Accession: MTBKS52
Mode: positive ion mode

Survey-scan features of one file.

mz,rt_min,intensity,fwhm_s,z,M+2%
648.646,14.95,2.2e1,6,-,-
354.335,14.96,7.1e1,7,-,-
594.595,14.96,3.7e1,21,-,-
101.071,14.96,3.5e1,12,-,-
536.521,14.96,3.5e1,3,-,-
620.613,14.96,3.2e1,15,-,-
608.613,14.96,3.2e1,8,-,-
1025.482,14.96,3.0e1,11,-,-
576.557,14.96,3.0e1,6,-,-
142.989,14.97,3.4e1,11,-,-
376.318,14.98,9.4e1,6,1,-
302.975,14.98,7.9e1,13,-,-
543.203,14.98,7.5e1,16,-,-
524.515,14.98,4.1e1,8,-,-
532.485,14.98,2.9e1,19,-,-
509.484,14.98,2.4e1,7,-,-
684.158,14.98,2.2e1,5,-,-
580.575,14.98,3.7e1,12,-,-
578.566,14.98,3.6e1,6,-,-
508.487,14.98,3.4e1,8,-,-
520.485,14.98,2.9e1,14,-,-
824.560,14.98,2.4e1,6,-,-
506.467,14.98,2.4e1,5,-,-
524.507,14.99,3.2e1,4,-,-
526.531,14.99,3.1e1,5,-,-
564.550,15.00,3.7e1,13,-,-
562.533,15.00,3.3e1,11,-,-
568.570,15.00,2.6e1,4,-,-
748.471,15.00,2.4e1,3,-,-
533.431,15.01,5.1e1,5,-,-
245.880,15.01,4.3e1,19,-,-
604.584,15.01,2.9e1,12,-,-
683.444,15.01,2.4e1,4,-,-
138.976,15.01,2.2e1,5,-,-
484.483,15.01,2.2e1,7,-,-
336.328,15.02,5.4e1,4,-,-
667.422,15.02,2.6e1,6,-,-
186.981,15.03,4.9e1,9,-,-
304.972,15.03,4.4e1,25,-,-
566.561,15.03,3.8e1,9,-,-
468.280,15.03,3.0e1,12,-,-
646.634,15.03,2.8e1,2,-,-
560.518,15.03,2.5e1,8,-,-
584.234,15.03,2.1e1,4,-,-
485.287,15.04,8.3e1,22,-,-
598.451,15.04,3.9e1,7,-,-
592.575,15.04,3.4e1,5,1,-
620.604,15.04,2.7e1,8,-,-
949.509,15.04,2.4e1,4,-,-
773.516,15.04,7.3e1,10,-,-
449.266,15.04,6.6e1,25,-,-
496.241,15.04,5.0e1,10,2,-
624.639,15.04,3.2e1,8,-,-
606.601,15.04,2.9e1,5,-,-
684.145,15.04,2.2e1,9,-,-
117.964,15.04,2.2e1,5,-,-
282.278,15.05,6.1e1,5,-,-
993.569,15.05,4.3e1,7,-,-
550.529,15.05,3.5e1,13,-,-
634.630,15.05,2.9e1,5,-,-
967.540,15.05,2.2e1,6,-,-
611.467,15.06,9.5e1,9,1,-
971.608,15.06,3.9e1,5,-,-
644.249,15.06,3.1e1,5,-,-
648.633,15.06,3.1e1,6,-,-
620.259,15.06,3.1e1,4,-,-
603.401,15.06,2.9e1,4,-,-
486.280,15.06,2.4e1,4,-,-
586.533,15.06,2.2e1,8,-,-
969.566,15.07,4.3e1,13,-,-
562.540,15.07,3.3e1,3,-,-
223.992,15.07,3.2e1,6,-,-
602.570,15.07,3.1e1,9,-,-
582.236,15.07,2.9e1,23,-,-
1047.472,15.07,2.1e1,5,-,-
265.250,15.08,4.8e1,4,-,-
713.486,15.08,3.3e1,6,1,-
546.505,15.08,3.2e1,7,-,-
730.508,15.08,2.7e1,6,-,-
574.524,15.08,2.3e1,3,-,-
480.442,15.08,2.1e1,3,-,-
243.884,15.09,7.9e1,14,-,-
550.535,15.09,4.5e1,5,-,-
660.636,15.09,2.6e1,8,-,-
989.545,15.09,2.5e1,8,-,-
970.594,15.09,7.8e1,9,-,-
142.991,15.09,4.3e1,10,-,-
101.507,15.09,3.9e1,39,-,-
506.471,15.09,3.2e1,10,-,-
986.614,15.09,3.2e1,6,-,-
138.980,15.09,3.2e1,6,-,-
494.468,15.09,2.8e1,9,-,-
987.603,15.09,2.7e1,5,-,-
658.620,15.09,2.3e1,5,-,-
684.161,15.09,2.2e1,4,-,-
543.199,15.10,7.4e1,8,-,-
977.571,15.10,6.5e1,7,1,-
100.011,15.10,6.0e1,44,-,-
186.982,15.10,5.9e1,11,-,-
496.742,15.10,4.1e1,7,2,-
223.987,15.10,3.7e1,4,-,-
284.913,15.10,3.6e1,7,-,-
239.237,15.10,3.2e1,16,-,-
309.303,15.10,2.6e1,3,-,-
595.592,15.10,2.5e1,4,-,-
621.616,15.10,2.5e1,5,-,-
664.663,15.10,2.3e1,6,-,-
182.963,15.11,4.9e1,15,-,-
733.447,15.11,4.5e1,8,-,-
578.562,15.11,3.7e1,8,-,-
616.576,15.11,2.9e1,10,-,-
540.543,15.11,2.8e1,3,-,-
644.618,15.11,2.3e1,2,-,-
949.500,15.11,2.1e1,4,-,-
535.501,15.11,2.1e1,3,-,-
291.620,15.11,2.1e1,12,-,-
145.955,15.12,4.6e1,18,-,-
580.206,15.12,4.4e1,13,-,-
604.575,15.12,3.2e1,9,-,-
239.241,15.12,3.1e1,4,-,-
935.543,15.12,2.4e1,4,-,-
113.014,15.13,9.4e1,45,-,-
485.283,15.13,7.5e1,10,-,-
590.561,15.13,3.9e1,10,1,-
190.005,15.13,3.8e1,3,-,-
634.622,15.13,3.6e1,6,-,-
331.284,15.13,3.5e1,3,-,-
353.267,15.13,3.3e1,4,-,-
973.545,15.13,2.3e1,3,-,-
534.501,15.14,4.6e1,13,-,-
544.205,15.14,3.0e1,11,-,-
100.959,15.14,2.8e1,21,-,-
618.589,15.14,2.7e1,4,-,-
646.625,15.14,2.2e1,5,-,-
628.578,15.14,2.2e1,5,-,-
529.251,15.15,7.7e1,16,-,-
564.542,15.15,4.3e1,9,-,-
622.623,15.15,4.3e1,11,-,-
592.583,15.15,3.9e1,7,-,-
620.612,15.15,3.8e1,8,-,-
539.193,15.15,3.4e1,5,-,-
520.476,15.15,3.4e1,5,-,-
114.014,15.15,3.4e1,4,-,-
682.152,15.15,2.6e1,4,-,-
112.516,15.15,9.0e1,47,-,-
606.591,15.15,3.9e1,5,-,-
553.550,15.15,2.6e1,4,-,-
767.456,15.15,2.5e1,5,-,-
532.494,15.15,2.4e1,4,-,-
450.269,15.15,2.1e1,4,-,-
991.540,15.16,6.9e1,5,-,-
552.545,15.16,4.3e1,9,-,-
117.961,15.16,3.1e1,27,-,-
549.520,15.16,2.3e1,4,-,-
562.525,15.17,3.5e1,3,-,-
589.543,15.17,2.2e1,6,-,-
633.421,15.18,4.3e1,4,-,-
594.600,15.18,4.2e1,4,-,-
636.632,15.18,4.2e1,11,-,-
509.266,15.18,3.7e1,5,-,-
616.412,15.18,2.8e1,6,-,-
480.436,15.18,2.4e1,4,-,-
110.017,15.18,2.3e1,19,-,-
617.418,15.19,7.6e1,5,-,-
599.402,15.19,5.7e1,4,-,-
600.418,15.19,5.1e1,4,-,-
145.958,15.19,4.7e1,16,-,-
580.586,15.19,3.5e1,5,-,-
624.634,15.19,3.2e1,8,-,-
871.507,15.20,7.1e1,4,-,-
516.340,15.20,3.2e1,5,-,-
967.558,15.20,3.2e1,5,-,-
593.580,15.20,2.5e1,7,-,-
115.966,15.20,6.1e1,37,-,-
515.350,15.20,5.3e1,9,-,-
690.681,15.20,2.3e1,4,-,-
536.519,15.21,4.4e1,14,-,-
636.647,15.21,4.2e1,6,-,-
672.646,15.21,2.4e1,4,-,-
607.593,15.21,2.2e1,3,-,-
522.500,15.22,4.9e1,9,-,-
524.517,15.22,4.1e1,7,-,-
664.672,15.22,3.4e1,6,-,-
596.615,15.22,3.3e1,3,-,-
498.503,15.22,2.8e1,15,-,-
609.193,15.22,2.5e1,10,-,-
529.253,15.23,8.2e1,20,-,-
182.965,15.23,5.0e1,7,-,-
165.991,15.23,4.7e1,29,-,-
582.589,15.23,3.7e1,22,-,-
526.529,15.23,3.5e1,12,-,-
532.485,15.23,3.3e1,11,-,-
574.526,15.23,2.8e1,5,-,-
284.907,15.24,3.9e1,15,-,-
509.273,15.24,3.5e1,4,-,-
496.484,15.24,3.4e1,23,-,-
644.612,15.24,2.9e1,7,-,-
650.658,15.24,2.8e1,7,1,-
824.549,15.25,4.5e1,9,1,-
245.883,15.25,3.7e1,16,-,-
531.261,15.25,2.7e1,8,-,-
684.160,15.25,2.4e1,5,-,-
637.650,15.25,2.1e1,5,-,-
648.649,15.26,3.5e1,9,1,-
223.990,15.26,3.5e1,17,-,-
619.606,15.26,2.9e1,9,-,-
678.678,15.26,2.8e1,5,-,-
537.523,15.26,2.5e1,11,-,-
641.136,15.26,2.3e1,5,-,-
308.295,15.26,2.2e1,3,-,-
635.625,15.26,2.1e1,7,-,-
554.563,15.26,3.6e1,20,-,-
284.915,15.26,3.5e1,2,-,-
506.469,15.26,3.3e1,4,-,-
624.640,15.26,3.3e1,4,-,-
553.561,15.26,2.2e1,5,-,-
471.330,15.27,6.1e1,4,1,-
508.479,15.27,4.8e1,8,-,-
574.537,15.27,3.2e1,3,-,-
114.016,15.27,3.1e1,14,-,-
686.662,15.27,2.4e1,7,-,-
338.341,15.27,2.2e1,8,-,-
538.203,15.27,2.1e1,10,-,-
554.566,15.28,4.0e1,8,1,-
621.617,15.28,3.0e1,9,-,-
591.568,15.28,2.7e1,4,-,-
509.486,15.28,2.6e1,10,-,-
623.634,15.28,2.6e1,6,-,-
530.257,15.28,2.6e1,8,-,-
337.278,15.28,2.5e1,5,-,-
656.596,15.28,2.3e1,4,-,-
393.204,15.29,5.4e1,4,-,-
520.486,15.29,3.0e1,14,-,-
186.984,15.30,5.2e1,8,-,-
510.509,15.30,3.7e1,6,-,-
526.532,15.30,3.6e1,3,-,-
560.513,15.30,3.4e1,10,-,-
465.277,15.30,2.2e1,6,-,-
559.131,15.31,6.1e1,3,-,-
617.415,15.31,3.2e1,3,-,-
554.434,15.31,3.2e1,4,-,-
607.596,15.31,3.0e1,4,-,-
567.569,15.31,2.6e1,12,-,-
609.450,15.31,2.6e1,5,-,-
510.497,15.31,5.0e1,4,-,-
142.992,15.31,3.9e1,21,-,-
481.310,15.31,3.8e1,3,-,-
616.262,15.31,3.8e1,3,-,-
101.009,15.31,3.6e1,34,-,-
542.209,15.31,3.5e1,4,-,-
482.463,15.31,2.5e1,6,-,-
597.262,15.31,2.4e1,4,-,-
625.651,15.31,2.2e1,5,-,-
568.582,15.32,3.9e1,17,-,-
967.569,15.32,3.4e1,4,-,-
610.622,15.32,3.4e1,10,-,-
586.531,15.32,2.5e1,5,-,-
450.387,15.32,2.5e1,4,-,-
570.591,15.32,2.3e1,7,-,-
600.415,15.33,8.3e1,3,-,-
599.410,15.33,6.2e1,6,-,-
594.597,15.33,5.1e1,6,-,-
522.502,15.33,4.7e1,9,1,-
618.598,15.33,4.7e1,3,-,-
270.278,15.33,4.5e1,3,-,-
182.966,15.33,4.3e1,6,-,-
534.498,15.33,4.1e1,7,-,-
578.567,15.34,5.1e1,10,-,-
606.598,15.34,4.8e1,5,-,-
633.414,15.34,4.7e1,5,-,-
601.411,15.34,3.7e1,4,-,-
551.536,15.34,3.1e1,7,-,-
616.411,15.34,2.4e1,3,-,-
243.886,15.35,7.9e1,16,-,-
427.301,15.35,7.6e1,12,-,-
618.425,15.35,4.3e1,3,-,-
590.562,15.35,4.3e1,6,-,-
539.532,15.35,3.2e1,6,-,-
575.521,15.35,2.4e1,5,-,-
648.641,15.36,4.9e1,6,1,-
453.779,15.36,3.3e1,6,-,-
660.630,15.36,3.1e1,13,-,-
577.546,15.36,2.6e1,2,-,-
572.511,15.36,2.6e1,4,-,-
690.673,15.36,2.3e1,4,-,-
620.605,15.36,4.9e1,5,-,-
145.956,15.36,4.6e1,30,-,-
624.634,15.36,3.2e1,3,-,-
625.635,15.36,2.3e1,12,-,-
646.628,15.37,4.0e1,20,1,-
284.910,15.37,3.7e1,6,-,-
642.592,15.37,3.2e1,5,-,-
672.645,15.37,2.7e1,9,-,-
595.604,15.37,2.3e1,4,-,-
156.989,15.37,2.1e1,5,-,-
566.561,15.38,6.0e1,18,-,-
165.993,15.38,4.7e1,5,-,-
624.648,15.38,3.7e1,5,-,-
560.510,15.38,3.3e1,3,-,-
223.987,15.38,3.2e1,6,-,-
138.978,15.38,2.7e1,10,-,-
622.619,15.39,6.1e1,15,-,-
524.505,15.39,5.6e1,3,-,-
563.533,15.39,2.9e1,13,-,-
652.672,15.39,2.7e1,4,-,-
572.520,15.39,2.4e1,2,-,-
635.618,15.39,2.3e1,3,-,-
564.549,15.40,6.5e1,15,-,-
186.980,15.40,5.6e1,12,-,-
650.645,15.40,3.8e1,3,-,-
539.540,15.40,2.8e1,3,-,-
591.565,15.40,2.7e1,6,-,-
633.607,15.40,2.7e1,8,-,-
559.490,15.40,2.1e1,3,-,-
580.577,15.41,5.6e1,22,-,-
526.531,15.41,5.1e1,19,-,-
662.656,15.41,4.3e1,12,-,-
520.478,15.41,3.4e1,12,-,-
589.551,15.41,3.3e1,5,-,-
539.527,15.41,2.7e1,3,-,-
636.632,15.42,4.9e1,6,1,-
534.504,15.42,4.5e1,10,-,-
471.322,15.42,3.7e1,10,-,-
553.543,15.42,2.8e1,4,-,-
618.590,15.42,4.4e1,5,-,-
510.501,15.42,4.3e1,4,-,-
579.559,15.42,3.6e1,10,-,-
600.544,15.42,3.5e1,11,-,-
661.642,15.42,2.1e1,4,-,-
734.461,15.43,3.9e1,4,-,-
632.617,15.43,3.6e1,5,-,-
498.501,15.43,2.7e1,5,-,-
537.516,15.43,2.4e1,4,-,-
728.498,15.43,2.1e1,4,-,-
704.691,15.43,2.1e1,4,-,-
611.631,15.44,2.4e1,7,-,-
688.676,15.44,2.3e1,4,-,-
640.586,15.44,2.2e1,3,-,-
383.278,15.45,6.4e1,4,-,-
522.497,15.45,3.9e1,6,-,-
114.017,15.45,2.4e1,8,-,-
525.520,15.45,2.3e1,5,-,-
594.587,15.46,6.1e1,8,-,-
182.962,15.46,4.9e1,9,-,-
616.574,15.46,4.5e1,7,-,-
618.598,15.46,4.3e1,5,-,-
599.415,15.46,4.1e1,7,-,-
567.566,15.46,3.4e1,12,-,-
565.543,15.46,3.1e1,4,-,-
114.014,15.46,2.2e1,12,-,-
617.415,15.47,4.0e1,3,-,-
223.991,15.47,3.0e1,3,-,-
548.517,15.47,5.2e1,13,-,-
603.566,15.47,3.0e1,10,-,-
678.679,15.47,2.7e1,4,-,-
598.624,15.47,2.1e1,3,-,-
587.522,15.47,2.1e1,4,-,-
729.420,15.48,8.8e1,4,-,-
602.563,15.48,4.3e1,4,-,-
662.649,15.48,3.7e1,5,-,-
652.656,15.48,3.7e1,8,-,-
605.585,15.48,3.6e1,9,-,-
674.666,15.48,3.5e1,5,-,-
676.670,15.48,3.5e1,21,-,-
586.528,15.48,3.0e1,5,-,-
642.600,15.48,3.0e1,7,-,-
532.492,15.48,2.6e1,7,-,-
678.695,15.48,2.5e1,5,-,-
782.570,15.48,2.4e1,5,-,-
575.535,15.48,2.3e1,7,-,-
691.695,15.48,2.2e1,3,-,-
568.581,15.49,5.1e1,7,-,-
610.622,15.49,4.7e1,15,-,-
624.638,15.49,4.2e1,4,-,-
602.555,15.49,4.1e1,4,-,-
569.595,15.49,2.1e1,4,-,-
144.984,15.50,6.1e1,32,-,-
560.517,15.50,4.0e1,7,-,-
441.318,15.51,8.1e1,4,-,-
526.522,15.51,5.6e1,5,-,-
574.527,15.51,5.0e1,10,-,-
423.304,15.51,4.5e1,4,-,-
531.264,15.51,3.8e1,12,-,-
633.608,15.51,3.7e1,4,-,-
623.627,15.51,3.3e1,4,-,-
442.315,15.51,3.1e1,4,-,-
479.293,15.51,2.6e1,3,-,-
335.313,15.51,2.5e1,3,-,-
554.559,15.52,5.7e1,12,-,-
638.655,15.52,4.1e1,17,-,-
568.572,15.52,3.7e1,9,-,-
457.321,15.52,2.8e1,4,-,-
686.647,15.52,2.6e1,4,-,-
509.487,15.52,2.2e1,6,-,-
596.609,15.53,5.9e1,18,-,-
245.880,15.53,3.5e1,9,-,-
498.497,15.53,3.4e1,11,-,-
570.599,15.53,2.9e1,7,-,-
243.882,15.53,5.7e1,11,-,-
649.640,15.53,3.1e1,7,-,-
